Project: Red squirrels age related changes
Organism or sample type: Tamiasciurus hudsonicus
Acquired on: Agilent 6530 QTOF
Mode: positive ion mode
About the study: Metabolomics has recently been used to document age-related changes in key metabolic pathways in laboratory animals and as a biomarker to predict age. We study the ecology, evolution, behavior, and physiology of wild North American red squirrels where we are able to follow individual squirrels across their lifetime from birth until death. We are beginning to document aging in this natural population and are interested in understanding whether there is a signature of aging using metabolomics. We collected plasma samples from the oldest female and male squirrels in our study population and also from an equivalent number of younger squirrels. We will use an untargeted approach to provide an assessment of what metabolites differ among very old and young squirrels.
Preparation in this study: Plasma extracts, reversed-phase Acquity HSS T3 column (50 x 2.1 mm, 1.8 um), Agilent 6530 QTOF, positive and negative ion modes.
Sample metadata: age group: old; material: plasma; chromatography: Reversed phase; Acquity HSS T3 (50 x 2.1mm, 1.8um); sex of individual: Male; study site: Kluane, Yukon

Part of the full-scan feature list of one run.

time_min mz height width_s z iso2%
20.72 282.280 3.4e3 5 - -
20.73 317.217 4.0e3 7 - -
20.75 291.195 5.5e3 6 - -
20.76 84.960 2.1e4 41 - -
20.76 126.978 5.5e3 27 - -
20.76 269.214 3.1e3 6 - -
20.77 167.013 3.1e3 13 - -
20.77 269.211 3.1e3 7 - -
20.79 293.210 4.0e3 9 - -
20.80 149.023 5.4e3 4 - -
20.81 279.165 1.3e4 4 1 -
20.83 381.263 3.1e3 11 - -
20.87 852.891 1.1e4 7 - -
20.87 211.110 4.9e3 5 - -
20.87 468.331 3.5e3 5 - -
20.87 940.378 1.0e4 8 - -
20.87 281.248 4.7e3 4 1 -
20.87 940.982 4.5e3 4 - -
20.87 853.338 3.6e3 7 - -
20.87 313.148 3.4e3 4 - -
20.88 940.486 8.5e3 7 - -
20.88 938.675 8.2e3 8 2 -
20.88 938.889 7.4e3 6 - -
20.88 940.675 5.0e3 7 - -
20.88 943.775 4.7e3 4 - -
20.88 313.143 4.0e3 5 - -
20.88 942.981 3.6e3 3 - -
20.88 855.346 3.0e3 5 - -
20.89 335.127 1.1e4 5 1 -
20.89 941.076 5.1e3 3 - -
20.90 938.984 6.7e3 6 - -
20.93 463.272 6.8e3 6 1 -
20.97 469.294 1.7e4 5 1 7
20.97 149.023 6.0e3 4 - -
20.97 579.295 3.7e3 3 1 -
20.97 915.592 3.6e3 4 1 -
20.97 429.301 3.2e3 5 - -
20.97 447.312 1.3e4 4 - -
20.97 205.086 7.4e3 5 1 -
20.99 330.337 4.1e3 4 - -
20.99 293.209 3.2e3 6 - -
21.00 454.291 3.9e3 5 - -
21.02 486.379 6.7e3 4 1 -
21.02 337.222 1.3e4 3 - -
21.02 315.197 9.3e3 5 1 -
21.02 503.332 4.0e3 5 1 -
21.04 301.213 3.8e3 5 1 -
21.06 976.045 4.0e3 8 - -
21.07 501.319 1.2e4 4 1 -
21.07 515.370 6.3e3 4 1 -
21.07 972.717 5.9e3 5 - -
21.07 385.227 3.6e3 3 - -
21.07 317.211 3.6e3 6 - -
21.08 378.240 9.8e3 4 1 -
21.08 975.700 6.6e3 6 - -
21.08 239.167 3.2e3 3 - -
21.09 497.274 6.7e3 4 1 -
21.10 302.305 3.1e3 3 - -
21.11 976.278 4.0e3 7 - -
21.13 876.735 1.1e4 4 - -
21.13 876.828 7.2e3 4 - -
21.14 876.522 1.2e4 5 - -
21.18 873.942 7.0e3 7 - -
21.18 874.036 5.2e3 4 - -
21.18 401.232 3.2e3 4 1 -
21.19 971.040 1.9e4 5 - -
21.24 433.332 4.6e3 4 1 -
21.24 333.207 4.4e3 5 1 -
21.25 333.203 4.0e3 3 1 -
21.26 455.311 4.7e3 5 1 -
21.28 476.278 4.4e3 4 - -
21.28 454.295 3.3e3 5 - -
21.28 507.365 5.6e3 4 1 -
21.28 165.164 3.5e3 4 - -
21.29 281.247 1.3e4 4 1 -
21.29 540.366 5.8e3 5 - -
21.29 299.259 4.9e3 4 1 -
21.29 357.207 3.1e3 5 - -
21.30 269.209 6.6e3 4 - -
21.30 283.228 5.4e3 4 - -
21.30 400.342 5.0e3 4 - -
21.30 299.256 4.7e3 4 1 -
21.31 309.204 1.4e4 4 1 -
21.31 269.213 7.5e3 5 - -
21.32 411.310 4.2e3 4 - -
21.33 277.215 3.1e3 6 - -
21.34 371.325 3.2e3 4 - -
21.35 533.273 1.4e4 4 - -
21.35 373.275 5.1e3 4 1 -
21.36 413.267 1.9e4 4 1 7
21.36 367.248 3.9e3 5 1 13
21.38 317.211 7.3e3 9 - -
21.38 427.283 5.3e3 4 1 -
21.38 223.133 3.9e3 4 - -
21.39 540.367 1.1e4 4 1 -
21.39 562.349 5.0e3 4 1 -
21.40 516.308 4.3e3 4 1 -
21.41 468.312 1.3e4 4 1 -
21.42 492.311 6.4e3 4 1 11
21.42 490.294 3.6e3 4 1 -
21.42 436.287 3.0e3 5 - -
21.43 482.309 3.1e3 10 - -
21.43 534.277 4.7e3 4 - -
21.43 479.269 3.2e3 4 - -
21.45 293.209 1.3e4 4 1 -
21.45 337.237 4.8e3 17 - -
21.45 617.364 4.6e3 5 1 -
21.45 335.225 3.3e3 5 - -
21.46 371.294 3.2e3 6 - -
21.47 370.296 9.7e3 4 1 -
21.47 297.242 8.3e3 6 1 -
21.47 269.210 7.3e3 4 1 -
21.48 450.358 4.1e3 4 - -
21.52 289.179 1.7e4 3 1 -
21.52 249.185 7.4e3 4 - -
21.52 421.239 4.6e3 4 - -
21.52 225.184 4.6e3 4 - -
21.53 255.233 1.1e4 3 1 -
21.53 535.291 7.9e3 4 - -
21.54 323.221 1.0e4 4 1 -
21.54 493.360 7.9e3 2 1 -
21.55 427.284 2.0e4 4 1 9
21.55 561.380 1.6e4 7 1 12
21.55 405.297 7.3e3 4 1 -
21.55 772.449 4.1e3 6 1 -
21.56 339.195 1.6e4 4 1 -
21.56 385.345 3.5e3 6 1 -
21.57 293.209 8.0e3 5 1 -
21.57 492.310 4.3e3 4 - -
21.57 335.220 3.7e3 7 - -
21.57 299.204 3.0e3 4 - -
21.58 313.236 6.5e3 4 1 -
21.58 343.228 3.1e3 6 - -
21.58 375.253 6.7e3 3 1 -
21.59 320.228 1.4e4 8 1 -
21.59 593.401 9.3e3 4 1 -
21.59 433.328 4.4e3 2 1 -
21.59 571.417 3.1e3 4 1 -
21.60 455.312 8.5e3 3 1 -
21.60 327.255 3.0e3 5 - -
21.61 577.408 7.0e3 4 1 -
21.63 301.217 9.1e3 7 1 -
21.63 351.252 8.8e3 4 1 -
21.63 347.223 3.9e3 7 - -
21.63 539.431 1.1e4 4 1 -
21.64 253.632 7.3e3 3 2 -
21.64 501.319 3.4e3 5 - -
21.66 440.314 1.6e4 3 1 -
21.66 462.298 6.0e3 3 1 -
21.66 445.330 4.3e3 4 1 -
21.66 357.262 3.2e3 3 - -
21.67 503.335 1.8e4 4 1 -
21.67 289.178 6.1e3 4 1 -
21.67 506.323 3.6e3 3 1 -
21.68 341.214 6.5e3 4 - -
21.68 323.224 4.7e3 4 - -
21.69 381.228 9.3e3 2 - -
21.69 325.216 5.8e3 4 1 -
21.69 455.280 4.8e3 3 - -
21.69 323.228 4.3e3 4 - -
21.69 255.230 3.5e3 3 - -
21.69 399.239 3.1e3 4 - -
21.71 309.241 5.4e3 4 1 -
21.71 435.262 3.9e3 3 - -
21.72 313.238 1.4e4 4 1 -
21.72 237.185 8.9e3 3 - -
21.72 434.755 6.3e3 3 - -
21.72 874.518 4.7e3 3 1 -
21.72 337.232 4.5e3 6 1 -
21.72 330.265 4.4e3 4 - -
21.72 537.301 4.2e3 3 2 -
21.72 868.504 3.5e3 4 1 -
21.72 693.417 3.3e3 3 2 -
21.72 369.161 3.3e3 4 - -
21.72 287.627 3.2e3 4 - -
21.73 351.192 9.3e3 2 1 -
21.73 293.210 4.9e3 9 - -
21.74 513.322 3.8e3 4 - -
21.74 445.302 3.5e3 3 - -
21.75 389.305 2.0e4 3 1 -
21.75 371.295 1.8e4 3 1 -
21.75 835.607 6.7e3 3 1 -
21.75 498.261 6.6e3 4 - -
21.75 452.373 5.9e3 4 - -
21.75 471.309 4.4e3 4 1 -
21.75 239.165 4.1e3 4 - -
21.76 84.960 2.1e4 28 - -
21.76 371.292 1.6e4 5 - -
21.76 425.231 1.3e4 3 1 -
21.76 261.149 3.5e3 5 - -
21.76 485.323 3.0e3 3 - -
21.77 494.325 1.1e4 7 1 -
21.77 186.981 3.8e3 23 - -
21.77 126.982 3.1e3 29 - -
21.78 501.249 8.0e3 4 1 -
21.78 577.407 1.2e4 4 1 -
21.78 141.959 7.1e3 30 - -
21.78 99.969 4.0e3 24 - -
21.78 479.272 3.9e3 4 - -
21.79 199.169 1.4e4 3 - -
